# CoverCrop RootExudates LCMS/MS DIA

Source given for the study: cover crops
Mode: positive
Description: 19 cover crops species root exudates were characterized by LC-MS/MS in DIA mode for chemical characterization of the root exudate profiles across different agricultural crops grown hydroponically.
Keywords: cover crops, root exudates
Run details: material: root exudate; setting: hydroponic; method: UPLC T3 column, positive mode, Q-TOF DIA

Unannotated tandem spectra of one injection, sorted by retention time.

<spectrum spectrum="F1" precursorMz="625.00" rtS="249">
<mz>120.0809 128.0534 130.0520 155.0617 175.1184 207.0658 211.0508 212.1281 385.1829 447.1433 475.3257 479.2197 496.2438 497.2470</mz>
<RelativeIntensity>25 21 45 25 19 36 50 28 20 27 19 22 100 28</RelativeIntensity>
</spectrum>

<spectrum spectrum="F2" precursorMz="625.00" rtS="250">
<mz>120.0812 128.0520 130.0520 155.0610 175.1183 183.0574 207.0658 211.0505 212.1277 369.1177 385.1827 496.2444 497.2469 525.2885</mz>
<RelativeIntensity>36 26 72 37 28 27 47 77 51 23 25 100 27 30</RelativeIntensity>
</spectrum>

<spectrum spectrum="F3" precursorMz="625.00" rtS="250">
<mz>120.0812 128.0524 130.0524 146.0609 155.0621 175.1186 183.0575 207.0660 211.0507 212.1286 244.1339 369.1196 496.2448 525.2885</mz>
<RelativeIntensity>45 34 84 27 48 36 37 60 92 60 36 28 73 100</RelativeIntensity>
</spectrum>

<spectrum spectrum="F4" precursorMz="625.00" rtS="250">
<mz>120.0817 128.0534 130.0512 155.0617 160.0764 175.1183 183.0571 207.0657 211.0511 212.1289 244.1341 496.2442 525.2882 526.2908</mz>
<RelativeIntensity>24 21 26 25 17 19 19 31 54 19 21 17 100 25</RelativeIntensity>
</spectrum>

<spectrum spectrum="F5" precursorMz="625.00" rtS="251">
<mz>117.0581 120.0812 128.0517 130.0532 155.0616 160.0759 175.1187 183.0574 207.0657 211.0506 244.1333 525.2883 526.2908 539.2667</mz>
<RelativeIntensity>11 15 13 14 18 11 12 14 22 37 14 100 23 11</RelativeIntensity>
</spectrum>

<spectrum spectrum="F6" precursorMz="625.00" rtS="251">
<mz>117.0582 120.0813 128.0513 155.0619 160.0760 175.1190 183.0572 207.0660 211.0509 244.1337 525.2886 526.2917 539.2676 541.2627</mz>
<RelativeIntensity>8 11 10 14 8 11 10 16 29 8 100 23 9 7</RelativeIntensity>
</spectrum>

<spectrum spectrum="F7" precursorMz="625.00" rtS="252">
<mz>117.0582 120.0810 128.0511 155.0607 160.0761 175.1185 183.0564 207.0658 211.0507 244.1336 525.2883 526.2908 539.2668 541.2615</mz>
<RelativeIntensity>10 9 10 12 10 8 9 16 26 7 100 24 8 7</RelativeIntensity>
</spectrum>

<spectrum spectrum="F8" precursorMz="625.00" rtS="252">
<mz>117.0581 120.0813 128.0511 155.0615 160.0762 175.1189 183.0564 207.0659 211.0506 383.1125 525.2886 526.2911 539.2677 541.2626</mz>
<RelativeIntensity>13 8 11 13 11 9 10 16 27 7 100 23 9 8</RelativeIntensity>
</spectrum>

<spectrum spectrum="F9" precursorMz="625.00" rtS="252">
<mz>117.0579 120.0813 128.0521 155.0615 160.0763 175.1184 183.0566 207.0661 211.0508 369.1200 525.2884 526.2914 539.2680 541.2633</mz>
<RelativeIntensity>12 8 12 15 12 9 10 18 29 7 100 23 8 8</RelativeIntensity>
</spectrum>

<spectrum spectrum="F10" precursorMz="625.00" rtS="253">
<mz>117.0585 120.0811 128.0503 155.0613 160.0764 175.1185 183.0569 207.0658 211.0506 286.1764 369.1190 525.2881 526.2914 541.2620</mz>
<RelativeIntensity>8 7 7 12 8 7 9 15 24 6 6 100 23 7</RelativeIntensity>
</spectrum>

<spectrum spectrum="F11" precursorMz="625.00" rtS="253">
<mz>120.0814 128.0527 133.0868 155.0615 183.0564 207.0663 211.0508 286.1761 503.3058 525.2885 526.2919 527.2936 539.2674 541.2619</mz>
<RelativeIntensity>4 5 6 7 5 9 15 5 4 100 23 5 4 8</RelativeIntensity>
</spectrum>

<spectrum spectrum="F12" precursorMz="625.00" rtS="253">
<mz>133.0864 155.0615 160.0762 183.0562 207.0658 211.0506 286.1761 503.3065 525.2886 526.2921 527.2931 539.2677 541.2618 548.2687</mz>
<RelativeIntensity>5 6 4 5 8 13 5 4 100 23 5 5 7 4</RelativeIntensity>
</spectrum>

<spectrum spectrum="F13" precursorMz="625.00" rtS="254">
<mz>128.0513 133.0867 155.0613 160.0760 183.0564 207.0660 211.0509 286.1756 525.2880 526.2912 539.2675 541.2615 567.3495 620.3992</mz>
<RelativeIntensity>6 6 9 6 7 12 18 8 100 24 10 8 6 6</RelativeIntensity>
</spectrum>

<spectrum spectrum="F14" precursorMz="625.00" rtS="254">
<mz>128.0516 135.0812 155.0616 160.0756 183.0567 207.0654 211.0509 275.1388 286.1760 525.2883 526.2912 539.2671 567.3505 620.4000</mz>
<RelativeIntensity>11 11 17 13 13 23 34 9 17 100 23 15 14 14</RelativeIntensity>
</spectrum>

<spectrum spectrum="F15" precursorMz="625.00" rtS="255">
<mz>128.0525 135.0811 155.0613 160.0755 183.0572 207.0660 211.0510 229.1341 275.1396 286.1764 369.1195 525.2875 567.3510 620.3997</mz>
<RelativeIntensity>35 28 48 38 35 94 96 37 42 40 27 100 31 36</RelativeIntensity>
</spectrum>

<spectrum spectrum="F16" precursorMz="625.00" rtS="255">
<mz>117.0589 128.0513 135.0809 145.0534 155.0616 160.0757 183.0564 207.0659 211.0509 229.1351 275.1391 369.1192 525.2861 620.3986</mz>
<RelativeIntensity>21 27 26 25 39 37 26 100 72 38 41 24 23 26</RelativeIntensity>
</spectrum>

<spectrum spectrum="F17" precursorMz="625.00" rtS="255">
<mz>117.0587 128.0511 130.0646 135.0811 145.0536 155.0617 160.0759 183.0569 207.0657 211.0511 229.1349 275.1398 369.1198 620.4004</mz>
<RelativeIntensity>22 24 20 32 24 38 42 26 100 75 41 48 25 26</RelativeIntensity>
</spectrum>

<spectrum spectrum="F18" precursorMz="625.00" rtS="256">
<mz>117.0583 128.0515 135.0810 145.0538 155.0614 160.0755 183.0566 207.0659 211.0508 229.1346 275.1397 369.1189 429.2345 620.3999</mz>
<RelativeIntensity>24 32 40 28 46 53 33 100 91 67 77 25 24 36</RelativeIntensity>
</spectrum>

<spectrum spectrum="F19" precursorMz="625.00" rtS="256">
<mz>128.0513 135.0813 145.0530 155.0611 160.0755 183.0568 207.0657 211.0510 229.1343 275.1394 365.1210 429.2340 531.8318 620.3992</mz>
<RelativeIntensity>26 29 23 40 48 31 68 85 84 100 36 32 23 39</RelativeIntensity>
</spectrum>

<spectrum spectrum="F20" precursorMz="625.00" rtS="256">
<mz>128.0518 146.0608 148.0757 155.0616 160.0755 183.0567 207.0660 211.0508 229.1345 275.1398 365.1214 429.2338 531.8322 620.3997</mz>
<RelativeIntensity>27 23 21 36 38 28 50 76 82 100 66 40 31 48</RelativeIntensity>
</spectrum>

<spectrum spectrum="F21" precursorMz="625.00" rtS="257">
<mz>128.0514 130.0625 155.0614 160.0755 183.0566 207.0659 211.0512 229.1342 275.1397 365.1216 429.2338 531.8312 582.1586 620.3993</mz>
<RelativeIntensity>24 24 34 33 27 40 71 58 68 100 44 32 36 57</RelativeIntensity>
</spectrum>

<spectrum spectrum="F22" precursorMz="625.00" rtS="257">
<mz>128.0518 155.0615 160.0757 207.0661 211.0508 229.1343 275.1394 328.1867 365.1216 366.1249 429.2341 531.8314 582.1587 620.4003</mz>
<RelativeIntensity>20 24 20 28 50 24 27 27 100 19 30 21 36 52</RelativeIntensity>
</spectrum>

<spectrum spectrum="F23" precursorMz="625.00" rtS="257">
<mz>128.0519 130.0633 149.0239 155.0617 175.1190 207.0656 211.0508 328.1870 365.1210 366.1245 429.2318 582.1596 609.3090 620.3995</mz>
<RelativeIntensity>17 15 15 20 14 24 40 38 100 16 18 30 18 45</RelativeIntensity>
</spectrum>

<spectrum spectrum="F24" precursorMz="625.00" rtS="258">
<mz>130.0624 149.0237 155.0611 175.1185 207.0659 211.0509 328.1869 365.1209 366.1250 475.3260 508.2994 582.1586 609.3090 620.3996</mz>
<RelativeIntensity>17 17 16 14 23 33 52 100 16 13 14 21 17 42</RelativeIntensity>
</spectrum>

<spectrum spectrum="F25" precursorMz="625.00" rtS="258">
<mz>130.0596 149.0234 155.0615 175.1185 207.0659 211.0506 328.1868 365.1210 366.1247 475.3255 508.2990 525.2521 620.3990 621.4022</mz>
<RelativeIntensity>21 17 15 14 25 28 74 100 19 18 22 13 47 15</RelativeIntensity>
</spectrum>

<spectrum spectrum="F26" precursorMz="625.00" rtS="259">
<mz>130.0640 149.0238 207.0658 211.0512 328.1868 329.1897 365.1210 366.1246 424.2321 475.3257 508.2990 525.2520 620.3992 621.4031</mz>
<RelativeIntensity>14 14 23 23 92 15 100 17 13 23 23 14 59 19</RelativeIntensity>
</spectrum>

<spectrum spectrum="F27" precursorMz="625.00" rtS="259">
<mz>130.0637 160.0760 207.0663 211.0514 231.1345 328.1872 329.1896 365.1214 366.1256 475.3255 508.3002 525.2527 620.4000 621.4024</mz>
<RelativeIntensity>14 11 22 15 14 100 17 93 16 25 17 11 55 17</RelativeIntensity>
</spectrum>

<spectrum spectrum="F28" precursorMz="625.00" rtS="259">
<mz>130.0637 160.0762 175.1181 207.0659 211.0514 231.1339 328.1870 329.1899 365.1208 366.1253 475.3260 508.2999 620.3995 621.4033</mz>
<RelativeIntensity>15 9 10 18 9 13 89 14 100 18 29 12 41 14</RelativeIntensity>
</spectrum>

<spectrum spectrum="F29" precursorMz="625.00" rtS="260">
<mz>130.0639 160.0762 207.0657 231.1339 328.1870 329.1899 365.1210 366.1252 475.3255 508.2992 569.3135 582.1587 620.3993 621.4025</mz>
<RelativeIntensity>11 7 12 7 54 9 100 17 20 7 7 7 26 8</RelativeIntensity>
</spectrum>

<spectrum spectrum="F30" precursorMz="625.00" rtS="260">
<mz>130.0641 160.0761 175.1187 207.0661 328.1873 329.1900 365.1211 366.1252 475.3259 508.2996 569.3149 582.1586 620.3995 621.4028</mz>
<RelativeIntensity>8 5 5 10 32 5 100 17 13 6 15 7 22 7</RelativeIntensity>
</spectrum>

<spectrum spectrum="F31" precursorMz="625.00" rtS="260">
<mz>117.0586 130.0643 175.1185 207.0659 328.1868 365.1209 366.1250 475.3255 508.2996 569.3146 570.3170 582.1597 620.3998 621.4032</mz>
<RelativeIntensity>6 8 7 11 21 100 17 8 11 33 8 6 27 8</RelativeIntensity>
</spectrum>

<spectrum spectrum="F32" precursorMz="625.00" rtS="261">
<mz>117.0577 175.1187 207.0660 328.1874 365.1210 366.1254 369.1187 383.1133 508.2996 569.3145 570.3168 583.2935 620.3994 621.4029</mz>
<RelativeIntensity>8 10 18 16 100 17 9 9 29 83 21 8 50 16</RelativeIntensity>
</spectrum>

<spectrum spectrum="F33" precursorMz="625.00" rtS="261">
<mz>117.0584 175.1184 207.0663 365.1213 369.1191 383.1139 508.3000 509.3037 569.3150 570.3182 583.2924 585.2897 620.4003 621.4030</mz>
<RelativeIntensity>9 10 18 42 9 9 34 8 100 26 8 8 48 15</RelativeIntensity>
</spectrum>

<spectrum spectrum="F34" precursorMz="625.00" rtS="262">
<mz>117.0581 175.1181 207.0659 365.1216 369.1180 376.1003 383.1140 508.2992 569.3145 570.3174 583.2935 585.2894 620.3996 621.4023</mz>
<RelativeIntensity>9 11 18 14 8 9 7 26 100 26 9 8 44 14</RelativeIntensity>
</spectrum>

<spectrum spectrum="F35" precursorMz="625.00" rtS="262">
<mz>117.0585 175.1186 185.1204 207.0666 369.1186 376.1010 383.1138 508.2994 569.3149 570.3176 583.2936 585.2888 620.3998 621.4026</mz>
<RelativeIntensity>11 10 7 18 8 18 7 19 100 25 9 9 45 14</RelativeIntensity>
</spectrum>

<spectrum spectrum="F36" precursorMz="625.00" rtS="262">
<mz>117.0585 160.0765 175.1180 207.0661 369.1189 376.1010 383.1145 508.2992 569.3146 570.3179 583.2941 585.2902 620.3999 621.4030</mz>
<RelativeIntensity>10 6 8 15 7 19 6 13 100 25 6 8 35 11</RelativeIntensity>
</spectrum>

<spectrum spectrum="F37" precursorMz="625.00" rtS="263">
<mz>117.0585 133.0880 175.1182 207.0660 369.1180 376.1006 508.2993 547.3316 569.3145 570.3176 571.3195 585.2883 620.3997 621.4024</mz>
<RelativeIntensity>6 6 5 10 5 10 10 5 100 26 5 8 19 6</RelativeIntensity>
</spectrum>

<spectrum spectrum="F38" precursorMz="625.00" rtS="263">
<mz>133.0863 175.1187 207.0658 279.1198 369.1172 376.0997 508.2989 547.3319 569.3139 570.3171 571.3195 583.2947 585.2875 620.3993</mz>
<RelativeIntensity>6 4 8 4 4 4 9 5 100 25 6 4 8 11</RelativeIntensity>
</spectrum>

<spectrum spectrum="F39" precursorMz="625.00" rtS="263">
<mz>133.0874 175.1182 207.0660 369.1180 385.2083 508.2998 547.3320 569.3145 570.3174 571.3194 583.2938 585.2881 620.3993 621.4032</mz>
<RelativeIntensity>7 5 11 5 4 8 5 100 26 6 8 8 15 5</RelativeIntensity>
</spectrum>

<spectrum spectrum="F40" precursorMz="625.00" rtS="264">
<mz>133.0873 160.0764 175.1191 184.1328 207.0660 369.1180 385.2085 449.3100 569.3145 570.3171 583.2932 585.2896 620.3989 621.4019</mz>
<RelativeIntensity>7 8 9 9 20 10 11 8 100 26 14 9 32 9</RelativeIntensity>
</spectrum>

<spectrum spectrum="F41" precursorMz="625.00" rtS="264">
<mz>86.0968 160.0762 175.1192 184.1337 207.0661 369.1183 383.1127 385.2079 449.3096 569.3141 570.3165 583.2936 620.3991 621.4028</mz>
<RelativeIntensity>17 19 22 32 48 22 17 34 25 100 25 23 71 22</RelativeIntensity>
</spectrum>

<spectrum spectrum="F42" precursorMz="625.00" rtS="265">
<mz>120.0815 146.0612 160.0759 166.1232 175.1183 184.1335 207.0662 284.2226 369.1188 383.1138 385.2085 449.3088 569.3127 620.3992</mz>
<RelativeIntensity>33 32 37 39 44 87 100 40 45 32 76 55 69 91</RelativeIntensity>
</spectrum>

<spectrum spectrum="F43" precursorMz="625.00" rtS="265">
<mz>120.0811 160.0766 166.1232 175.1175 184.1337 185.1213 200.1430 207.0657 284.2220 369.1183 383.1127 385.2083 449.3091 620.3990</mz>
<RelativeIntensity>33 39 38 41 77 33 30 100 32 42 31 63 62 41</RelativeIntensity>
</spectrum>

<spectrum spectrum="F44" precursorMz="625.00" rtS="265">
<mz>112.1128 120.0810 128.0524 146.0604 160.0759 175.1177 184.1325 185.1205 200.1435 207.0660 369.1181 383.1122 385.2079 449.3098</mz>
<RelativeIntensity>27 29 30 28 39 38 41 43 46 100 38 28 36 72</RelativeIntensity>
</spectrum>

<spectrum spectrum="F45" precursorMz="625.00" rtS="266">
<mz>91.0546 120.0810 128.0522 146.0609 160.0766 175.1184 185.1207 200.1434 207.0658 263.1255 369.1189 383.1135 385.2083 449.3096</mz>
<RelativeIntensity>21 28 24 25 29 33 42 42 82 24 32 25 23 100</RelativeIntensity>
</spectrum>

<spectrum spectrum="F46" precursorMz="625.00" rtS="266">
<mz>91.0545 112.1126 120.0810 146.0608 160.0762 175.1187 184.0746 185.1205 200.1434 207.0658 263.1257 369.1179 449.3097 450.3127</mz>
<RelativeIntensity>17 16 21 18 23 24 19 22 22 63 23 23 100 23</RelativeIntensity>
</spectrum>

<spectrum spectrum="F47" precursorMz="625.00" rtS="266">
<mz>120.0811 130.0632 146.0607 160.0762 175.1182 184.0740 207.0657 263.1264 271.0877 330.1230 369.1178 449.3093 450.3117 569.2789</mz>
<RelativeIntensity>19 16 16 21 24 19 58 24 18 17 20 100 22 16</RelativeIntensity>
</spectrum>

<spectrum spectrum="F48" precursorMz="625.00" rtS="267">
<mz>120.0816 128.0549 130.0643 160.0759 175.1184 184.0737 207.0659 263.1266 271.0885 330.1230 369.1180 383.1135 449.3098 569.2782</mz>
<RelativeIntensity>25 32 26 30 31 28 83 37 29 24 31 24 100 29</RelativeIntensity>
</spectrum>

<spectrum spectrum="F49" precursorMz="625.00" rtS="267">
<mz>120.0810 128.0595 130.0648 146.0607 160.0756 175.1183 184.0741 207.0658 263.1263 271.0874 328.1866 369.1183 449.3089 569.2783</mz>
<RelativeIntensity>27 37 33 27 36 39 36 100 35 37 32 37 73 38</RelativeIntensity>
</spectrum>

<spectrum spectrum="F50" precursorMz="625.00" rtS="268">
<mz>128.0592 130.0632 146.0607 160.0757 175.1183 184.0737 207.0659 263.1287 271.0874 328.1870 369.1185 383.1135 449.3083 569.2778</mz>
<RelativeIntensity>44 43 29 40 44 35 100 29 53 33 41 30 53 39</RelativeIntensity>
</spectrum>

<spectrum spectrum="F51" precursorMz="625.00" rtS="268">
<mz>115.0543 128.0624 130.0643 146.0609 160.0760 175.1192 184.0737 207.0657 271.0876 328.1857 369.1180 383.1137 449.3094 569.2789</mz>
<RelativeIntensity>26 34 55 31 43 44 31 100 73 27 44 29 47 39</RelativeIntensity>
</spectrum>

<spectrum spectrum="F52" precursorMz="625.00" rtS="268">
<mz>128.0607 130.0635 146.0610 160.0759 175.1185 184.0742 207.0660 271.0876 273.1675 357.1884 369.1184 383.1144 449.3092 569.2781</mz>
<RelativeIntensity>45 66 31 44 45 29 100 76 35 31 49 31 74 39</RelativeIntensity>
</spectrum>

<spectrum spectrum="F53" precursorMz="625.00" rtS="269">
<mz>115.0545 128.0616 130.0643 146.0610 160.0761 175.1194 207.0660 271.0880 273.1678 357.1881 369.1185 383.1135 449.3098 569.2787</mz>
<RelativeIntensity>26 40 60 27 41 38 100 59 50 31 43 28 81 39</RelativeIntensity>
</spectrum>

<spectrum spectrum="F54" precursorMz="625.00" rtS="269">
<mz>128.0581 130.0642 146.0615 160.0758 175.1187 207.0659 271.0883 273.1678 357.1881 369.1198 383.1139 449.3099 569.2781 613.3395</mz>
<RelativeIntensity>45 58 28 38 35 100 35 58 27 41 27 63 41 60</RelativeIntensity>
</spectrum>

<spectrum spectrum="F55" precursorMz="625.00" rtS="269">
<mz>128.0592 130.0644 146.0609 160.0760 171.0821 175.1183 207.0660 273.1674 369.1187 383.1131 449.3097 569.2776 613.3405 614.3428</mz>
<RelativeIntensity>40 41 20 31 25 25 70 47 28 21 27 22 100 29</RelativeIntensity>
</spectrum>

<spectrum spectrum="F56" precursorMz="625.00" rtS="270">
<mz>115.0543 128.0609 130.0645 146.0613 160.0754 171.0816 175.1186 207.0659 273.1682 369.1187 383.1135 588.4109 613.3406 614.3434</mz>
<RelativeIntensity>15 23 36 14 22 18 16 45 33 16 13 13 100 28</RelativeIntensity>
</spectrum>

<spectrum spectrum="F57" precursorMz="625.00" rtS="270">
<mz>115.0543 128.0592 130.0648 146.0611 160.0756 171.0813 175.1179 207.0656 273.1684 369.1182 383.1137 588.4111 613.3412 614.3443</mz>
<RelativeIntensity>11 23 29 9 19 14 11 30 27 12 9 14 100 29</RelativeIntensity>
</spectrum>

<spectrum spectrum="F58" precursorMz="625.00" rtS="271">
<mz>115.0548 128.0582 130.0649 160.0756 171.0826 175.1190 207.0656 273.1681 276.2330 369.1182 383.1137 588.4082 613.3409 614.3442</mz>
<RelativeIntensity>8 15 25 17 9 11 28 22 9 10 8 11 100 28</RelativeIntensity>
</spectrum>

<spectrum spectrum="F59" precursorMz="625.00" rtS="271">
<mz>91.0545 115.0540 130.0639 146.0610 160.0756 175.1184 207.0660 273.1681 369.1185 383.1130 399.1980 588.4109 613.3409 614.3444</mz>
<RelativeIntensity>7 8 20 9 12 12 29 22 11 8 8 8 100 27</RelativeIntensity>
</spectrum>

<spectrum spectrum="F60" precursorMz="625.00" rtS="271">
<mz>128.0530 130.0647 133.0866 160.0757 175.1187 207.0660 257.1069 273.1679 369.1188 383.1142 399.1986 613.3409 614.3445 615.3463</mz>
<RelativeIntensity>7 12 6 9 11 25 6 21 10 7 8 100 28 6</RelativeIntensity>
</spectrum>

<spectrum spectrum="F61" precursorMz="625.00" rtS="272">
<mz>130.0638 133.0874 146.0610 160.0760 175.1185 207.0656 257.1074 273.1680 369.1191 383.1133 591.3589 613.3412 614.3452 615.3464</mz>
<RelativeIntensity>8 6 5 5 7 16 6 13 7 5 6 100 29 6</RelativeIntensity>
</spectrum>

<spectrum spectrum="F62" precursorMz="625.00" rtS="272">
<mz>130.0643 133.0874 175.1192 207.0660 257.1067 258.1140 259.1222 273.1683 369.1194 449.3106 591.3601 613.3411 614.3445 615.3467</mz>
<RelativeIntensity>6 6 5 13 7 4 4 9 5 5 6 100 28 6</RelativeIntensity>
</spectrum>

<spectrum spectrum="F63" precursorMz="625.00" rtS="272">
<mz>130.0645 133.0877 175.1187 207.0662 257.1076 258.1143 259.1226 273.1679 369.1189 449.3105 591.3604 613.3413 614.3448 615.3469</mz>
<RelativeIntensity>8 6 6 18 12 7 7 8 7 8 5 100 27 7</RelativeIntensity>
</spectrum>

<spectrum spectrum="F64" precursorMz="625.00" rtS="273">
<mz>130.0645 171.0925 175.1186 205.0805 207.0660 256.0995 257.1079 258.1140 259.1222 273.1673 369.1183 449.3100 613.3414 614.3445</mz>
<RelativeIntensity>18 10 11 11 35 10 32 19 18 11 13 16 100 27</RelativeIntensity>
</spectrum>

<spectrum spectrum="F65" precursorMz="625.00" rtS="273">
<mz>128.0528 130.0642 171.0918 205.0798 207.0666 249.0008 256.0994 257.1074 258.1142 259.1226 332.1389 369.1194 449.3098 613.3403</mz>
<RelativeIntensity>28 53 32 51 88 40 36 100 61 64 31 34 52 96</RelativeIntensity>
</spectrum>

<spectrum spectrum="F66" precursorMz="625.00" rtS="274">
<mz>130.0642 154.0656 163.0333 171.0919 205.0803 207.0660 249.0007 256.0994 257.1072 258.1137 259.1228 332.1397 369.1189 449.3108</mz>
<RelativeIntensity>48 27 26 31 47 73 45 36 100 61 63 31 27 44</RelativeIntensity>
</spectrum>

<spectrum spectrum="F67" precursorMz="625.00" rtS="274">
<mz>130.0646 154.0653 171.0916 205.0802 207.0660 249.0003 256.0997 257.1075 258.1139 259.1226 332.1398 337.2092 369.1185 449.3098</mz>
<RelativeIntensity>46 24 32 30 68 35 35 100 59 62 31 19 23 47</RelativeIntensity>
</spectrum>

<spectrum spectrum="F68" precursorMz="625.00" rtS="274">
<mz>130.0647 154.0655 171.0921 207.0660 249.0002 256.0997 257.1077 258.1143 259.1229 284.1189 332.1396 369.1188 449.3103 553.1534</mz>
<RelativeIntensity>38 25 30 81 18 36 100 59 61 21 30 24 62 19</RelativeIntensity>
</spectrum>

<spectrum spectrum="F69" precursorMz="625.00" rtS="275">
<mz>130.0648 154.0656 171.0916 207.0658 256.0997 257.1077 258.1143 259.1227 284.1188 330.1245 332.1391 369.1189 449.3101 553.1537</mz>
<RelativeIntensity>37 23 30 97 35 100 58 58 39 30 32 24 66 25</RelativeIntensity>
</spectrum>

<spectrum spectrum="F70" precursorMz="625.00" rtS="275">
<mz>130.0646 154.0656 171.0915 207.0658 256.0995 257.1075 258.1142 259.1230 284.1187 330.1244 332.1389 369.1186 449.3101 553.1537</mz>
<RelativeIntensity>37 23 29 84 35 100 60 60 54 44 30 23 49 24</RelativeIntensity>
</spectrum>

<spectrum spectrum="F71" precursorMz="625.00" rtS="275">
<mz>130.0648 154.0654 171.0909 207.0658 256.0998 257.1074 258.1141 259.1229 284.1187 330.1240 332.1395 369.1185 385.2078 449.3099</mz>
<RelativeIntensity>40 23 31 64 36 100 60 64 76 64 30 19 28 31</RelativeIntensity>
</spectrum>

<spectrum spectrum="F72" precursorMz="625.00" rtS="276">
<mz>130.0645 154.0654 171.0911 207.0660 256.1000 257.1077 258.1145 259.1228 284.1190 285.1231 330.1246 331.1272 332.1387 385.2085</mz>
<RelativeIntensity>34 21 29 44 32 87 51 54 100 24 87 21 23 37</RelativeIntensity>
</spectrum>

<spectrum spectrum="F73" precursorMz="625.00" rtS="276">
<mz>121.0288 130.0650 171.0897 207.0665 256.1002 257.1075 258.1144 259.1223 284.1189 285.1224 330.1246 331.1278 332.1383 385.2084</mz>
<RelativeIntensity>12 19 17 22 18 47 26 29 100 23 86 19 12 32</RelativeIntensity>
</spectrum>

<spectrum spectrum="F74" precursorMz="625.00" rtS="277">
<mz>121.0291 130.0646 171.0890 207.0664 256.1003 257.1075 258.1143 259.1225 284.1189 285.1227 330.1246 331.1274 385.2083 399.1997</mz>
<RelativeIntensity>13 14 13 18 12 31 18 18 100 25 87 20 36 12</RelativeIntensity>
</spectrum>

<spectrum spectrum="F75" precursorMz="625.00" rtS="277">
<mz>121.0290 130.0643 174.0561 207.0663 257.1070 258.1139 259.1230 284.1191 285.1227 330.1243 331.1270 385.2086 399.1993 621.3841</mz>
<RelativeIntensity>15 12 12 18 23 12 12 100 24 87 19 39 14 18</RelativeIntensity>
</spectrum>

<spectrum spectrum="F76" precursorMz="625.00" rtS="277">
<mz>70.0654 91.0549 121.0289 171.0862 174.0563 207.0671 257.1080 284.1195 285.1248 330.1252 331.1284 385.2097 399.2008 621.3853</mz>
<RelativeIntensity>29 22 33 19 28 30 20 100 28 100 22 42 24 38</RelativeIntensity>
</spectrum>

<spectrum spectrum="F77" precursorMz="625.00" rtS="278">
<mz>115.0517 121.0287 128.0597 146.0612 159.0319 174.0559 175.1187 207.0663 284.1190 285.1243 330.1243 385.2084 399.2000 621.3834</mz>
<RelativeIntensity>31 52 34 30 51 57 31 58 100 34 90 56 39 87</RelativeIntensity>
</spectrum>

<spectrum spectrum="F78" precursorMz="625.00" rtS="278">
<mz>103.0431 115.0528 121.0289 159.0318 160.0764 174.0559 175.1190 200.0711 207.0663 284.1198 330.1249 369.1185 613.3058 621.3845</mz>
<RelativeIntensity>38 35 80 74 36 87 35 38 77 46 42 35 35 100</RelativeIntensity>
</spectrum>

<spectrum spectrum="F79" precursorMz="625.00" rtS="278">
<mz>103.0429 115.0531 121.0289 128.0597 159.0316 160.0766 171.0825 174.0561 189.0915 200.0711 207.0657 369.1191 395.2034 621.3836</mz>
<RelativeIntensity>32 36 100 45 64 34 41 66 38 32 65 31 35 75</RelativeIntensity>
</spectrum>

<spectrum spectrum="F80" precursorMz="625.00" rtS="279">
<mz>115.0535 121.0287 128.0611 159.0320 160.0763 171.0826 174.0570 189.0918 200.0715 207.0661 328.1867 369.1182 395.2042 621.3850</mz>
<RelativeIntensity>29 100 42 37 32 39 46 40 28 59 26 27 32 68</RelativeIntensity>
</spectrum>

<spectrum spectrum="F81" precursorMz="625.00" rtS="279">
<mz>112.1125 115.0541 121.0290 128.0605 160.0772 171.0827 174.0570 189.0914 200.0713 207.0660 328.1878 369.1186 395.2042 621.3845</mz>
<RelativeIntensity>31 31 100 51 39 42 31 39 32 71 38 36 35 89</RelativeIntensity>
</spectrum>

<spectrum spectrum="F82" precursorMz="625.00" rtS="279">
<mz>112.1126 121.0289 128.0590 160.0760 171.0827 175.1187 200.0714 207.0657 328.1878 369.1183 395.2049 502.2451 621.3843 622.3868</mz>
<RelativeIntensity>42 73 38 45 31 31 42 75 48 41 40 31 100 31</RelativeIntensity>
</spectrum>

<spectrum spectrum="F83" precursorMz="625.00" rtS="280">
<mz>112.1124 117.0591 121.0291 128.0558 160.0761 175.1183 200.0713 207.0658 214.1234 328.1873 369.1192 502.2449 621.3839 622.3866</mz>
<RelativeIntensity>42 39 40 45 56 33 53 90 46 49 52 37 100 33</RelativeIntensity>
</spectrum>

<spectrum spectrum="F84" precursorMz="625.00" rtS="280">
<mz>112.1126 117.0585 133.0876 160.0765 175.1189 199.1000 200.0715 207.0663 214.1235 296.2016 328.1870 369.1190 476.1541 621.3844</mz>
<RelativeIntensity>33 33 41 58 36 36 42 84 100 55 37 49 35 81</RelativeIntensity>
</spectrum>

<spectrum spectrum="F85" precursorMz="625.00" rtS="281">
<mz>130.0638 133.0878 144.0815 160.0763 175.1182 199.0995 200.0718 207.0659 214.1235 296.2017 342.1713 369.1182 399.2003 621.3842</mz>
<RelativeIntensity>18 22 21 39 19 36 18 48 100 59 17 25 19 42</RelativeIntensity>
</spectrum>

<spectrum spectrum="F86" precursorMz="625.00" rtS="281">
<mz>144.0456 160.0763 198.0919 199.0996 207.0660 214.1234 215.1273 296.2016 297.2043 369.1175 399.2000 476.1557 562.3949 621.3840</mz>
<RelativeIntensity>12 28 16 37 31 100 16 60 13 15 18 12 15 29</RelativeIntensity>
</spectrum>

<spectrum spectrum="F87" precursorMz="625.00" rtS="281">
<mz>128.0541 144.0453 160.0759 198.0920 199.0994 207.0658 214.1231 215.1267 296.2019 297.2046 369.1185 399.1995 562.3946 621.3841</mz>
<RelativeIntensity>10 11 22 15 38 24 100 17 62 13 11 14 21 17</RelativeIntensity>
</spectrum>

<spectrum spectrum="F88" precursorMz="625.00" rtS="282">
<mz>144.0453 160.0758 198.0918 199.0995 207.0658 214.1232 215.1271 289.1543 296.2017 297.2045 369.1184 476.1546 562.3942 621.3841</mz>
<RelativeIntensity>11 20 15 37 20 100 16 11 61 13 10 12 23 9</RelativeIntensity>
</spectrum>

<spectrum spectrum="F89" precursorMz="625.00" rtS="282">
<mz>144.0451 160.0751 198.0919 199.0992 207.0659 214.1234 215.1267 243.1498 289.1550 296.2020 297.2048 369.1186 476.1537 562.3949</mz>
<RelativeIntensity>12 20 16 35 20 100 16 14 22 66 14 10 19 21</RelativeIntensity>
</spectrum>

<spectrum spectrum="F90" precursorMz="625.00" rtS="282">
<mz>130.0649 144.0453 160.0744 198.0917 199.0990 207.0661 214.1232 215.1266 243.1497 289.1546 296.2012 297.2048 476.1534 562.3941</mz>
<RelativeIntensity>10 12 24 15 36 18 100 18 21 34 60 12 24 14</RelativeIntensity>
</spectrum>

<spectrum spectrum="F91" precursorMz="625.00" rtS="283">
<mz>130.0642 144.0451 146.0605 160.0737 198.0918 199.0992 207.0662 214.1232 215.1266 243.1498 289.1548 296.2013 297.2048 476.1533</mz>
<RelativeIntensity>12 12 11 29 15 39 19 100 17 32 50 61 13 20</RelativeIntensity>
</spectrum>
